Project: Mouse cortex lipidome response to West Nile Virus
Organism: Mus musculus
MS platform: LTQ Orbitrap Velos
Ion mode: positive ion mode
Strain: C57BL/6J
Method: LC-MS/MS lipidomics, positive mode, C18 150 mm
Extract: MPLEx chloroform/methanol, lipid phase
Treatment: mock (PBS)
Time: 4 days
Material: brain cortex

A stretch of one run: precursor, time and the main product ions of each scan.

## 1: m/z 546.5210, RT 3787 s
#Product m/z	Relative
546.5270	999
528.5661	363
529.5259	233
511.5873	85
463.4013	77
284.2169	66
262.2735	58
461.4002	54
255.2154	41
517.8360	41
282.2802	40
286.1342	34
462.3722	32
516.7575	32
468.1450	28
532.1241	24
504.5745	24
264.2178	23
413.3853	21
448.1974	18
518.6868	18
184.1406	16

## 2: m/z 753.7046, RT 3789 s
#Product m/z	Relative
694.5802	999
392.2802	608
393.2760	512
655.6342	489
695.5518	468
735.5692	366
711.6671	338
364.3032	282
710.6254	258
362.2348	161
736.5573	155
365.3336	150
361.3323	122
389.3909	119
390.3662	90
656.6316	81
413.1394	76
600.6426	73
391.4615	68
693.7319	64
386.2891	57
612.6793	56

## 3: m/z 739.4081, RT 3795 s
#Product m/z	Relative
365.3469	999
722.2937	434
347.3302	255
339.9268	178
720.9272	33

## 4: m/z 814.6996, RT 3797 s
#Product m/z	Relative
184.0726	999
673.5162	396
207.9977	220
164.0078	169
814.7005	153
607.5480	103
120.9664	95
422.1856	71
208.9922	60
344.7407	58
276.1526	58
227.1135	58
381.3624	57
469.5114	57
265.2699	56
436.3411	55
469.1592	52
643.4460	50
96.9031	48

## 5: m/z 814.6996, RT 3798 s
#Product m/z	Relative
796.7311	999
771.4757	286
629.5836	239
673.6196	175
716.5447	113
634.7300	91
727.5538	52
633.7620	43
652.6423	42
632.8271	32
184.0169	30
207.9778	29
797.7197	28
607.5172	24

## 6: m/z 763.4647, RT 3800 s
#Product m/z	Relative
407.3889	999
389.3635	338
183.9728	328
746.2603	299
321.9234	200
744.8844	32
578.5309	26
406.4411	24
621.7125	21
184.9512	21

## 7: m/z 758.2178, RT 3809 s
#Product m/z	Relative
299.0608	999
281.0502	819
149.0444	746
359.0273	715
415.0351	518
341.0166	510
221.0835	462
355.0688	446
225.0422	334
344.9752	207
239.0940	196
429.0875	179
167.0549	164
285.0088	152
367.3196	135
369.3344	60
326.9648	59
475.0020	59
184.0727	51
147.0651	45
400.9833	40
295.1022	39

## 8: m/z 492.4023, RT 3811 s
#Product m/z	Relative
449.4302	999
437.0697	551
450.2309	532
455.1027	377
477.4206	335
184.8611	306
447.4258	296
430.1233	218
453.1799	212
350.0955	201

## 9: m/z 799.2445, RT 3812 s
#Product m/z	Relative
617.6586	999
619.7545	840
618.7025	774
265.3072	552
547.3565	506
616.7737	413
637.7001	333
264.2366	238
620.7227	221
781.9325	215
636.6481	185
635.6224	182
629.5997	134
764.8765	125
587.5764	119
548.5510	117
473.4868	114
430.3891	107
763.6902	99
268.3257	94
663.7350	93
370.3607	90

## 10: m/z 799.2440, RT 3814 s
#Product m/z	Relative
618.7374	999
616.7072	894
617.6492	845
265.2432	616
619.6774	377
636.7349	355
266.2590	301
264.2217	291
755.5444	266
615.6952	258
635.6876	225
634.7124	212
780.8706	209
620.7681	202
606.5838	154
267.2935	153
632.5944	106
710.8929	104
633.7557	87
370.3908	71
437.7260	67
447.4022	62

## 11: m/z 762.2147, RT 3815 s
#Product m/z	Relative
505.1070	999
282.9853	986
507.1110	942
184.0085	908
506.1210	679
281.0023	622
431.0767	564
282.0213	516
433.0736	382
432.1031	331
504.1403	303
283.9957	268
430.0712	253
342.9971	229
285.0089	174
620.6606	155
357.0554	154
340.9974	125
429.1033	123
745.0072	97
503.1559	92
185.0619	89

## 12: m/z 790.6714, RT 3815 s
#Product m/z	Relative
184.0727	999
185.0759	114
186.0778	49
124.9994	46
120.9657	37
645.5365	35
584.0548	29
649.5104	25
147.0029	25
164.0084	24
283.2654	24
584.7369	23
543.4165	22
431.0994	22
291.9282	22
490.7926	21
306.2310	21

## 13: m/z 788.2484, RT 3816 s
#Product m/z	Relative
769.9392	999
614.7157	275
700.0005	248
450.6869	167
687.6782	155
745.4691	152
732.2919	151
451.2877	127
504.4462	111
190.9695	97
490.1845	94
694.7805	90
506.1005	89
728.8192	84
452.2672	74
627.2334	71

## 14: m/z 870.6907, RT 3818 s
#Product m/z	Relative
183.9887	999
834.8108	145
794.6827	128
812.8235	87
811.5120	53
852.6860	48
851.8022	45
836.6887	36
608.5366	34
807.3976	26
530.3850	23
785.9590	21

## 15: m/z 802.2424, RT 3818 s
#Product m/z	Relative
184.0725	999
409.2790	44
661.5336	41
137.0303	40
360.8484	40
149.8680	38
661.6146	38
206.8324	36
278.3502	36
412.1973	35
557.3660	34
274.3185	34
341.7823	33

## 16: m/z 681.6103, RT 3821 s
#Product m/z	Relative
663.6398	999
681.6163	808
664.5734	552
341.3457	483
576.5902	329
384.3360	252
625.3429	250
583.5801	191
383.2935	157
561.5753	152
397.4263	145
407.4430	141
645.7228	126
408.3371	120
415.2389	114
569.3280	98
623.6364	92
607.3289	86
575.5497	84
240.0795	78
637.3008	76
562.5936	72

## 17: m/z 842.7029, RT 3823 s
#Product m/z	Relative
184.0726	999
125.0004	65
218.1953	64
207.9966	64
632.5306	63
221.9942	59

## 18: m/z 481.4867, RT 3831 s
#Product m/z	Relative
427.4314	999
426.4595	399
407.4503	152
406.4386	50
425.4771	46
409.4225	24
389.4721	22

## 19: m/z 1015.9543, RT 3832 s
#Product m/z	Relative
997.8942	999
956.2123	932
734.6411	682
733.6355	391
998.6678	383
651.6494	345
955.3306	332
704.6484	288
957.7349	287
732.4900	280
880.9076	273
928.0508	264
404.1873	262
934.8756	256
627.7141	217
580.6173	211
629.5261	190
428.1729	189
760.5780	182
899.1150	165
969.6716	165
708.4368	158

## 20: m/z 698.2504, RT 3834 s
#Product m/z	Relative
221.0835	999
225.0422	803
149.0444	656
239.0940	449
299.0607	400
295.1021	315
281.0502	314
167.0549	122
369.1205	121
355.0689	83
207.0314	70
209.0107	60
227.0211	45
313.1133	43
147.0650	41
285.0092	25

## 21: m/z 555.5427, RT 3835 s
#Product m/z	Relative
537.5352	999
495.4784	639
429.3781	294
192.9683	280
369.3693	241
249.1224	235
510.4530	221
499.2433	218
423.4629	209
311.2796	197
505.4971	184
309.1957	158
481.3841	150
365.2092	150
345.3443	144
511.8048	141
327.3016	139
461.3387	138
483.6688	131
237.1963	128
312.3275	124
184.0761	116

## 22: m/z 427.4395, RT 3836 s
#Product m/z	Relative
407.4489	999
287.2422	972
272.2909	840
329.3626	825
357.3404	789
343.4072	714
286.3348	654
273.2922	646
371.4167	626
328.2434	573
259.2795	571
258.3103	569
315.2198	557
244.2569	517
216.1888	491
285.3324	464
230.2433	446
269.2194	428
215.2003	417
337.3696	395
409.4492	390
163.1045	386

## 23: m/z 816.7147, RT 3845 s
#Product m/z	Relative
654.6879	999
653.6753	280
631.5718	189
816.7102	150
652.7222	127
675.6091	94
184.0013	93
798.7235	75
718.5156	70
773.7374	42
636.7310	22

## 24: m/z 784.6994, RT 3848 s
#Product m/z	Relative
725.5769	999
603.7794	222
622.8037	210
479.5817	206
315.0027	135
766.8556	134
604.5912	112
741.5764	93
601.5797	81
729.9843	62
605.7866	54
602.9406	46
738.9598	44
765.5359	43
767.9412	42
631.6848	40
719.7045	38
606.7402	33
726.6411	33
184.0322	32
752.1390	31
588.5303	30

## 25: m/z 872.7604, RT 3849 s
#Product m/z	Relative
183.9901	999
598.5294	925
814.7216	849
854.7019	798
687.6875	408
652.6760	379
836.8540	350
599.5991	232
771.6593	218
812.5901	182
829.6265	181
785.8685	164
731.7200	139
274.9101	128
589.5384	116
784.6082	115
503.2881	113
482.2856	104
828.7015	100
790.4818	91
793.4719	90
859.1614	88

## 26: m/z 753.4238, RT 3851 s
#Product m/z	Relative
379.3501	999
736.2800	341
361.3599	321
339.9775	191

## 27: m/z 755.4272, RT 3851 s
#Product m/z	Relative
379.4220	999
381.3394	760
380.4570	754
738.4774	564
361.4229	511
363.3865	258
342.0920	212
737.5919	163
697.5702	159
341.0062	91
340.2231	88
665.5719	67
387.3484	58
279.3505	48
712.5542	46
430.3539	43
266.1528	43
364.2653	40
267.3181	38
739.3818	37
284.2790	33
487.3501	32

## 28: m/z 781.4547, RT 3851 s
#Product m/z	Relative
781.4507	999
601.8564	624
763.9124	501
279.3400	197
655.6404	100
265.2938	42

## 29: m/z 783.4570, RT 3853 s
#Product m/z	Relative
740.5975	999
724.6387	520
600.6138	141
723.5790	98
603.6548	72
184.0691	66
565.1696	58
621.5728	57
472.3997	47
765.7450	45
741.7490	43
623.4883	40
739.4380	38
599.5950	31
620.6414	30
347.7416	26
769.1818	23
454.4156	23
591.5377	21
414.4140	20

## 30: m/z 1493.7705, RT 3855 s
#Product m/z	Relative
897.4675	999
871.4666	980
623.5745	243
597.5167	228
853.5929	58
879.5348	42
873.6085	33
921.5310	30
847.5265	27
895.5038	27
311.2256	25
337.3140	25

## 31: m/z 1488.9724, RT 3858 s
#Product m/z	Relative
893.5157	999
875.4344	445
876.5052	355
894.5035	269
597.4917	84
1472.7177	80
919.4382	61
843.4659	40
1432.2892	38
917.7228	35
867.4565	34
849.5043	33
740.3921	33
895.5819	31
1206.1504	30
1403.3589	30
1236.4648	30
598.5660	27
739.5559	27
1207.8104	27
871.4517	27
899.4540	26

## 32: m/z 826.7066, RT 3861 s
#Product m/z	Relative
767.6797	999
808.6803	438
763.6500	253
673.5930	147
646.6011	139
783.6709	103
469.4382	94
367.3186	87
771.6027	70
539.4376	65
353.3832	61
664.8944	58
781.8114	53
553.5395	47
511.4706	46
621.6527	44
325.3929	39
728.6018	37
744.1362	31
663.7346	30
525.4583	28
297.2565	26

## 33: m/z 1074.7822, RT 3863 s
#Product m/z	Relative
764.6282	999
550.3215	557
746.6288	280
1056.9167	276
790.5559	184
891.7363	129
568.4297	126
446.2736	117
1014.6835	105
1015.7227	89
1038.9293	78
791.7007	77
1042.6808	67
447.4598	61
1027.9172	61
862.7216	55
388.3682	55
968.9716	52
886.8280	51
724.5902	51
651.7806	47
962.6593	46

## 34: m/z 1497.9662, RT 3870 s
#Product m/z	Relative
899.4768	999
873.6035	931
898.4762	739
874.5302	691
872.4235	562
900.5564	507
897.5123	476
624.6509	306
875.4705	243
598.6311	237
623.5612	197
599.6372	184
871.4735	138
626.5057	128
601.5194	124
600.5665	123
901.4985	112
923.5221	97
1480.2544	84
625.5969	78
881.4662	77
338.2707	67

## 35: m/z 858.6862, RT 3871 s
#Product m/z	Relative
673.5419	999
858.6959	650
771.5172	562
651.5695	143
207.9289	113
760.5295	107
184.1658	105
815.6423	56
840.0310	43
799.6538	23
500.1977	20

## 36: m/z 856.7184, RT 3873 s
#Product m/z	Relative
184.0727	999
769.4692	62
167.9789	55
207.9982	31
673.5249	31
813.5655	25
185.9889	24
124.9996	21

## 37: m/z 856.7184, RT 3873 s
#Product m/z	Relative
769.5958	999
797.5996	651
813.6750	408
838.7306	338
671.6492	110
758.4476	107
770.4661	104
837.8981	102
745.5272	81
815.1289	71
184.1495	70

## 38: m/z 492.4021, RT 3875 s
#Product m/z	Relative
438.4866	999
474.5785	829
475.8474	715
321.2371	559
473.6787	417
420.4234	405
363.3565	396
417.3704	393
436.2899	249
194.1705	214
403.9872	214
382.7032	205
456.2491	203
310.2776	196
217.2131	194
142.0073	153
439.3537	138
428.9325	114

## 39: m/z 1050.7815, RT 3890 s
#Product m/z	Relative
764.6211	999
526.4521	416
1033.0103	397
725.5906	272
746.6189	238
473.4102	150
765.2639	136
581.6907	134
627.5762	126
867.9492	124
794.6556	119
991.9379	112
440.3882	101
630.6877	98
544.5758	93
445.3692	93
843.0161	78
446.3794	71
414.4664	71
1041.5686	68
1005.7628	65
832.5730	64

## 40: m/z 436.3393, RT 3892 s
#Product m/z	Relative
98.9838	999
149.0224	120
210.9488	93
212.9465	67
154.1216	63
172.1529	40
238.1114	39
171.1478	37
418.4001	35
155.1254	35
316.9154	33
161.9724	31
108.9834	30
168.8944	30
412.6656	29
289.0877	29
393.2369	28
98.9605	27
129.1024	27

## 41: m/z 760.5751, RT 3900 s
#Product m/z	Relative
183.9944	999
392.2777	741
369.3150	190
742.6798	166
364.2618	68
741.7611	49
448.3644	34
619.5608	25
393.3082	24

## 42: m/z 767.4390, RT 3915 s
#Product m/z	Relative
264.3039	999
749.7758	710
669.5341	518
737.2072	467
625.6769	436
708.8292	433
588.9368	386
750.4429	349
515.7972	341
647.5989	256
346.0037	213
629.7625	208
247.1363	164
670.2400	164
587.5553	153
363.4373	142
201.8374	120
695.5813	111
726.2069	102
605.6576	95
596.6056	57

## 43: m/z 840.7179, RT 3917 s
#Product m/z	Relative
655.5715	999
777.7910	532
822.7743	286
581.5850	228
742.6906	189
409.3520	165
269.2634	151
781.6503	138
753.6868	97
283.2662	86
441.4134	86
795.6438	85
595.7389	76
297.3312	74
793.7080	73
752.8459	71
633.7333	69
455.5537	60
567.5248	59
699.5732	57
763.5308	50
207.9620	47

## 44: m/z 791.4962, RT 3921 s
#Product m/z	Relative
612.6875	999
651.6049	659
630.7294	322
264.2518	285
614.6963	188
762.5840	159
600.6884	129
702.4866	78
774.6487	65
341.2642	56
647.7726	52
323.2551	48
528.4509	44
656.1451	44
720.8066	43
588.4630	41
710.2739	40
524.3804	39
366.4462	38
404.2841	36
282.1058	36
411.4866	33

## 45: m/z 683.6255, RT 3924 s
#Product m/z	Relative
665.7314	999
429.1116	750
666.6606	422
480.4768	125
341.1379	116
355.1286	112
647.7512	95
241.1808	62
311.3301	58
578.5878	53
410.4246	45
625.6379	43
384.3489	40
638.3511	37
269.2666	37
445.3057	35
242.2709	34
312.3541	33
452.4762	27
412.4568	27
281.1235	26
438.5204	25

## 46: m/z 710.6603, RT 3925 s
#Product m/z	Relative
693.5355	999
665.4805	600
521.5155	423
493.4572	374
465.4474	297
437.4174	252
311.2466	188
255.2350	173
283.2440	163
227.1548	161
409.4105	150
507.4814	127
423.4503	125
451.4283	110
339.3045	91
664.6265	84
692.2184	70
269.1522	70
395.4208	69
297.2957	65
353.3651	62
241.2569	60

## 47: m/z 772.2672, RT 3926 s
#Product m/z	Relative
221.0835	999
225.0421	641
149.0443	624
239.0939	431
299.0608	346
295.1017	295
281.0501	294
167.0547	112
369.1204	95
674.5183	94
355.0667	94
184.0727	76
207.0310	47
209.0104	46
313.1149	44
147.0652	43
631.5029	41
729.4770	37
441.2885	34
120.9658	27
359.0279	26
442.2960	22

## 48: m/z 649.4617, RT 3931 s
#Product m/z	Relative
442.3590	999
443.3341	970
593.5015	560
441.3387	285
592.5302	128
386.2685	118
348.2230	81
387.2964	71
385.2947	45
347.2015	40
349.2035	40
537.4384	39
443.9865	28
481.3051	23

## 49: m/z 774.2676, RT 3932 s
#Product m/z	Relative
756.9944	999
731.6113	784
755.7295	289
371.1179	274
441.2807	267
221.0899	258
370.1538	219
184.0916	199
295.1945	162
369.2010	135
297.0926	132
732.2126	130
473.3089	106
390.3645	104
414.2750	100
392.2946	97
676.6041	97
651.8553	93
744.4447	89
296.0751	88
696.9485	87
716.9105	84

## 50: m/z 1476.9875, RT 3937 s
#Product m/z	Relative
876.5419	999
877.5020	992
875.5292	871
874.5214	606
601.6243	462
878.5706	458
600.6035	450
899.5676	388
873.6008	371
850.5638	340
1458.4603	319
900.4760	292
599.6268	285
903.5760	276
602.5427	256
901.6010	235
627.5946	225
576.4185	222
849.3915	213
902.5607	204
851.6198	200
825.6033	195

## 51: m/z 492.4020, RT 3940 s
#Product m/z	Relative
474.4583	999
492.4069	872
473.3049	534
406.2885	409
270.0171	284
466.0652	282
394.1478	238
362.9579	178
437.2944	164
399.2020	129
141.1172	125
251.2655	111
224.9419	84

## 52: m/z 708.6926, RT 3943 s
#Product m/z	Relative
551.3270	999
607.3890	703
495.2638	569
663.4510	173
439.2037	26

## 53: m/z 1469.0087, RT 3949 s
#Product m/z	Relative
871.5222	999
875.4883	968
876.4709	551
894.5809	448
893.5254	417
872.4266	353
1213.7653	324
819.3396	316
903.5875	259
842.4829	207
1309.1749	191
1214.7773	187
854.5134	181
825.4319	177
853.4827	174
901.5341	163
849.6996	145
946.5315	141
798.7297	136
1186.8688	130
843.5850	129
897.5839	125

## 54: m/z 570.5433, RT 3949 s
#Product m/z	Relative
462.5093	999
534.5882	857
461.7156	615
402.4302	544
552.8032	483
553.5221	438
479.4732	251
430.1560	242
541.6807	229
513.8786	219
551.7648	186
444.4553	178
361.1770	177
345.3307	164
525.8434	157
253.2297	148
298.2675	146
501.6020	143
526.6697	132
163.1301	123
297.3033	121
396.0299	120

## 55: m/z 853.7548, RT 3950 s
#Product m/z	Relative
835.9186	999
794.8301	619
835.0203	391
836.8630	319
810.7465	257
817.4135	201
569.5884	176
712.8112	170
780.2194	164
793.8226	155
604.6993	153
756.3186	153
309.2661	147
711.7878	139
589.7130	137
365.3683	129
700.7239	124
394.2668	119
823.4742	111
778.3010	110
525.1769	90
838.2710	85

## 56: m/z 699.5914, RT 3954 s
#Product m/z	Relative
429.2857	999
681.5571	622
357.2636	395
375.2882	192
269.3011	84
429.9490	65
385.2989	22

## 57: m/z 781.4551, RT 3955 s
#Product m/z	Relative
407.4464	999
764.3641	410
389.3428	340
339.9244	181
763.2526	79
406.8276	49
683.6917	43
293.2951	31
722.5950	29
736.9917	22
738.8190	20

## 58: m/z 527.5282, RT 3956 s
#Product m/z	Relative
509.4835	999
455.5355	119
507.5822	45
419.2647	35
386.3636	20

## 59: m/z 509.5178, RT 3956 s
#Product m/z	Relative
455.4879	999
454.5105	320
435.4797	194
434.4821	58
417.4666	42
437.4653	25
456.2123	23
453.4661	21
416.4747	20

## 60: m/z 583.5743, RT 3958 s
#Product m/z	Relative
583.5674	999
527.4686	130
511.7007	78
566.5594	78
372.2524	73
565.5402	71
415.3532	56
401.3969	47
540.4500	47
388.3438	45
502.3037	34
301.3293	29
260.7804	29
475.4810	28
163.0157	26
528.1978	25
457.6928	21
542.1838	21
368.7993	15
269.2145	14
323.1063	12

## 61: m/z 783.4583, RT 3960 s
#Product m/z	Relative
407.3703	999
409.3971	745
766.3311	722
389.4157	489
408.4121	380
391.3982	236
390.4483	176
340.0587	124
342.0798	98
724.5172	97
340.9973	70
764.5769	55
184.0172	54
767.0428	39
424.4893	25
293.3223	25

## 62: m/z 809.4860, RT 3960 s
#Product m/z	Relative
753.7064	999
184.0508	610
629.7112	419
750.5479	404
804.0778	370
790.8740	348
529.5367	343
753.1057	314
515.4683	298
415.3487	232
347.3937	194
648.0255	174
451.7086	139
712.0458	129

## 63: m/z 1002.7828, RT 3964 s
#Product m/z	Relative
983.8171	999
478.4292	589
858.7632	534
985.9883	429
766.6101	370
631.1254	354
941.6881	346
915.2148	286
699.6156	275
618.4592	271
945.6111	268
815.8978	250
588.6126	249
548.4966	242
906.9070	233
819.9064	233
575.4814	232
764.6676	208
694.6322	194
687.3455	175
765.6985	148
964.1526	131
